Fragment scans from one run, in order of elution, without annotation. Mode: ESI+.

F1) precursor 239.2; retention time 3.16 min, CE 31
89.2 0.05; 133.2 0.15; 139.1 0.07; 154.2 0.05; 163.1 0.83; 176.7 0.05; 178.0 0.05; 179.1 0.06; 180.2 0.10; 181.2 0.17; 183.1 0.15; 192.2 0.10; 193.1 0.07; 194.1 0.28; 195.1 0.25; 196.2 0.14; 202.6 0.07; 203.3 0.05; 207.0 0.28; 208.2 0.05; 209.2 0.07; 210.1 0.17; 211.3 0.31; 212.2 0.05; 220.0 0.41; 221.2 1.00; 222.1 0.27; 224.3 0.08

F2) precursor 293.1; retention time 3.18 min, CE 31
154.2 0.01; 155.0 0.01; 200.0 0.01; 217.3 0.01; 222.2 0.01; 223.2 0.01; 232.2 0.01; 233.2 0.01; 235.3 0.01; 237.1 0.13; 238.2 0.02; 246.1 0.02; 247.2 0.02; 248.2 0.01; 249.0 0.01; 250.0 0.01; 251.1 0.01; 257.1 0.01; 260.0 0.01; 261.1 0.01; 264.2 0.02; 265.2 0.10; 266.1 0.02; 274.0 0.02; 275.1 0.05; 275.9 0.02; 293.1 1.00

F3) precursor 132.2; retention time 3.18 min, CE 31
86.3 1.00

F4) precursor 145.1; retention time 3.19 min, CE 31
85.1 1.00; 86.1 0.07; 89.0 0.02; 99.1 0.02; 103.2 0.05; 127.1 0.44

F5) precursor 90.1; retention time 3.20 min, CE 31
57.0 0.02; 58.1 0.01; 61.1 0.06; 62.1 0.13; 72.1 1.00; 73.1 0.04

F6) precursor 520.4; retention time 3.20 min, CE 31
265.1 0.01; 309.2 0.01; 353.2 0.01; 415.4 0.01; 485.1 0.01; 503.2 1.00

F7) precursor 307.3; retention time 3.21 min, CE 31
127.2 0.13; 138.1 0.28; 141.2 0.09; 151.1 0.20; 153.2 0.09; 167.2 0.08; 180.2 0.13; 181.2 0.29; 182.2 1.00; 183.2 0.20; 191.3 0.09; 193.1 0.11; 194.2 0.11; 207.2 0.23; 208.2 0.20; 210.2 0.20; 225.2 0.23; 226.2 0.40; 247.2 0.14; 249.2 0.72; 250.2 0.14; 251.3 0.50; 252.3 0.10; 263.1 0.11; 288.1 0.10; 290.3 0.14; 303.3 0.17; 305.4 0.09

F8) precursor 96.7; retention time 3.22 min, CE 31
54.8 0.13; 69.1 1.00; 79.0 0.57; 97.0 0.05

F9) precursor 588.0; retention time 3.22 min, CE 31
175.1 0.02; 333.2 0.01; 519.8 0.04; 529.9 0.10; 562.8 1.00; 564.5 0.04; 565.3 0.02; 568.4 0.01; 576.3 0.01; 578.4 0.02

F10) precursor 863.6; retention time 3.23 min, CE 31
726.4 0.03; 791.7 0.17; 792.3 0.10; 793.2 0.01; 815.4 0.05; 816.1 0.02; 818.9 0.01; 824.3 0.12; 825.0 1.00; 827.1 0.01; 842.9 0.01

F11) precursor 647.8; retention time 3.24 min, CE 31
215.2 0.12; 296.3 0.15; 301.2 0.11; 370.2 0.24; 500.6 0.11; 556.3 0.14; 562.6 0.11; 576.4 0.23; 587.4 0.13; 592.3 0.31; 593.6 0.12; 594.4 0.12; 599.4 0.26; 612.1 0.26; 618.9 0.91; 619.7 0.16; 621.4 0.20; 622.5 0.47; 626.1 0.14; 628.3 1.00; 629.4 0.33; 630.3 0.23; 631.8 0.11; 632.6 0.21; 634.5 0.11; 635.3 0.19; 637.2 0.28; 639.1 0.11

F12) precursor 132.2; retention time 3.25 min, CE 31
86.1 1.00; 103.1 0.01; 113.1 0.01; 114.1 0.01

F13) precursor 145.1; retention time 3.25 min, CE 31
85.1 1.00; 86.1 0.06; 89.2 0.03; 99.1 0.02; 103.1 0.05; 126.2 0.02; 127.1 0.45

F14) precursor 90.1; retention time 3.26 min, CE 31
57.2 0.02; 61.0 0.02; 62.1 0.17; 72.0 1.00; 73.1 0.04; 90.1 0.01

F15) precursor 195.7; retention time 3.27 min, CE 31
89.1 0.02; 133.1 0.03; 135.2 0.01; 136.2 0.02; 137.2 0.03; 138.2 0.02; 149.1 0.03; 150.1 0.01; 151.1 0.03; 153.3 0.03; 154.1 0.06; 163.9 1.00; 167.1 0.03; 168.1 0.02; 177.1 0.08; 178.1 0.10; 179.1 0.02; 181.9 0.02

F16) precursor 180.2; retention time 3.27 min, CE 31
95.2 0.01; 105.1 0.02; 119.1 0.01; 120.3 0.02; 121.2 0.02; 122.2 0.01; 123.2 0.03; 132.2 0.08; 133.2 0.78; 134.1 1.00; 135.2 0.28; 136.1 0.01; 137.3 0.05; 138.2 0.22; 139.2 0.02; 145.1 0.03; 147.0 0.02; 148.0 0.03; 149.1 0.02; 150.2 0.02; 151.0 0.10; 152.2 0.13; 153.2 0.03; 161.1 0.14; 162.1 0.79; 163.0 0.47; 164.2 0.07; 180.3 0.01

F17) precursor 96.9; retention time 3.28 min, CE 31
55.1 0.41; 67.1 0.08; 68.2 0.13; 69.2 0.90; 69.9 0.06; 79.2 1.00; 97.2 0.04

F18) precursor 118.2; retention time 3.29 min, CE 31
72.1 1.00; 90.2 0.01; 100.1 0.04; 101.1 0.01

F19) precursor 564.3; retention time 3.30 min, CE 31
265.1 0.01; 309.1 0.02; 353.2 0.01; 397.1 0.01; 459.4 0.01; 503.3 0.02; 529.2 0.01; 547.2 1.00

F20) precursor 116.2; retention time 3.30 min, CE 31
70.1 1.00; 71.0 0.01; 84.1 0.09; 88.2 0.01; 97.1 0.02; 98.1 0.02; 116.1 0.02

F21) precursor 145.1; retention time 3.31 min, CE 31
85.1 1.00; 86.1 0.06; 99.2 0.02; 103.1 0.04; 127.0 0.43

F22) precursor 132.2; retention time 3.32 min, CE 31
86.2 1.00; 113.0 0.01

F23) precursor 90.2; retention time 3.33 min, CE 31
58.2 0.01; 60.6 0.03; 61.4 0.04; 62.1 0.14; 72.0 1.00; 73.2 0.07

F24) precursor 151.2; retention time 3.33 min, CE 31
107.2 0.05; 109.2 0.03; 123.1 1.00; 124.1 0.32; 132.1 0.01; 133.2 0.03

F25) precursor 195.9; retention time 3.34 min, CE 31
89.2 0.02; 133.1 0.02; 137.1 0.02; 138.2 0.02; 149.0 0.02; 150.1 0.01; 151.1 0.02; 153.2 0.02; 154.2 0.04; 164.0 1.00; 167.0 0.02; 168.1 0.01; 177.1 0.07; 178.1 0.07; 179.0 0.02; 181.8 0.02

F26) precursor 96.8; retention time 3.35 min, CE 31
55.1 0.32; 67.2 0.07; 69.2 1.00; 79.0 0.69

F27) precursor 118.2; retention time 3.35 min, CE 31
72.1 1.00; 100.1 0.04; 101.2 0.02

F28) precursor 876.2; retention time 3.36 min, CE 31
521.5 0.03; 596.4 0.16; 597.5 0.05; 686.1 0.02; 751.6 0.04; 757.5 0.07; 775.5 0.02; 776.3 0.03; 794.8 0.02; 795.4 0.02; 800.3 0.05; 800.9 0.19; 811.0 0.01; 818.5 0.02; 821.0 0.01; 824.9 0.06; 825.6 0.41; 826.5 0.02; 829.5 0.03; 837.9 0.06; 838.6 0.01; 850.3 0.02; 851.6 0.02; 852.9 0.02; 856.7 0.03; 857.6 1.00; 860.0 0.03; 860.9 0.01

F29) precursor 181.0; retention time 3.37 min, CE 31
95.2 0.01; 105.2 0.02; 121.1 0.04; 122.2 0.01; 123.2 0.02; 125.1 0.02; 132.2 0.05; 133.1 0.69; 134.1 1.00; 135.1 0.29; 136.1 0.02; 137.2 0.03; 138.1 0.18; 139.2 0.03; 145.0 0.01; 148.2 0.04; 149.1 0.42; 150.1 0.01; 151.1 0.02; 152.1 0.06; 153.1 0.04; 161.0 0.03; 162.1 0.11; 163.1 0.25; 164.1 0.06; 167.0 0.01

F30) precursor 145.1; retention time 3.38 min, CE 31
85.1 1.00; 86.1 0.06; 99.1 0.01; 103.1 0.05; 127.0 0.44

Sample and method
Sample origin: Rattus norvegicus
MS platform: Thermo Q Exactive Orbitrap
Sample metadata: method: positive mode, reversed phase C18-PFP; material: brain tissue; chromatography: Reversed phase; ACE Excel 2 C18-PFP (100 x 2.1mm, 2um)
Data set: Cocaine administration and withdrawal
Accession: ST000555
